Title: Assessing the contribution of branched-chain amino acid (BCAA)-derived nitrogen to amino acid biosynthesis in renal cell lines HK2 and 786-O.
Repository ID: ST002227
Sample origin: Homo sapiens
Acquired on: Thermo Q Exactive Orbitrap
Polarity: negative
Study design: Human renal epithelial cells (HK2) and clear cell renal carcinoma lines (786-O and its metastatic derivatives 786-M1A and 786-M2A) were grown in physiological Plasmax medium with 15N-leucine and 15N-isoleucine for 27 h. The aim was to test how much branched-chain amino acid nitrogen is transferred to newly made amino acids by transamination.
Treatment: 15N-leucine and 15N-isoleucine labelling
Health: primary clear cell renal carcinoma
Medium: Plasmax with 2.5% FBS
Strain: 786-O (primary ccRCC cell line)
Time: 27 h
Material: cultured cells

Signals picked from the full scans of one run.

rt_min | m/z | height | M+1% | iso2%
17.71 | 410.822 | 2.6e5 | - | -
17.71 | 477.810 | 2.3e5 | - | -
17.71 | 218.926 | 2.2e5 | - | -
17.71 | 700.708 | 2.1e5 | - | -
17.71 | 689.739 | 2.0e5 | - | -
17.71 | 124.983 | 1.8e5 | - | -
17.73 | 272.900 | 6.0e5 | - | -
17.73 | 312.893 | 4.9e5 | - | -
17.73 | 622.761 | 4.8e5 | - | -
17.73 | 326.908 | 3.8e5 | - | -
17.73 | 375.844 | 3.4e5 | - | -
17.73 | 253.905 | 3.4e5 | - | -
17.73 | 591.761 | 1.9e5 | - | -
17.73 | 350.892 | 1.9e5 | - | -
17.73 | 415.836 | 1.5e5 | - | -
17.73 | 412.831 | 1.5e5 | - | -
17.73 | 319.877 | 1.2e5 | - | -
17.73 | 452.818 | 1.1e5 | - | -
17.73 | 300.871 | 8.1e4 | - | -
17.73 | 88.048 | 6.7e4 | - | -
17.75 | 660.717 | 5.8e5 | - | -
17.75 | 532.771 | 5.2e5 | - | -
17.75 | 100.989 | 4.6e5 | - | -
17.75 | 161.957 | 3.3e5 | - | -
17.75 | 220.944 | 3.1e5 | - | -
17.75 | 290.893 | 2.8e5 | - | -
17.75 | 450.816 | 2.7e5 | - | -
17.75 | 166.936 | 2.7e5 | - | -
17.75 | 306.867 | 2.3e5 | - | -
17.75 | 309.872 | 2.0e5 | - | -
17.75 | 262.915 | 1.9e5 | - | -
17.75 | 82.974 | 1.6e5 | - | -
17.75 | 413.834 | 1.5e5 | - | -
17.75 | 662.715 | 1.4e5 | - | -
17.77 | 488.781 | 7.5e5 | - | -
17.77 | 184.929 | 7.0e5 | - | -
17.77 | 410.834 | 6.9e5 | - | -
17.77 | 194.907 | 5.5e5 | - | -
17.77 | 388.851 | 5.3e5 | - | -
17.77 | 594.745 | 5.0e5 | - | -
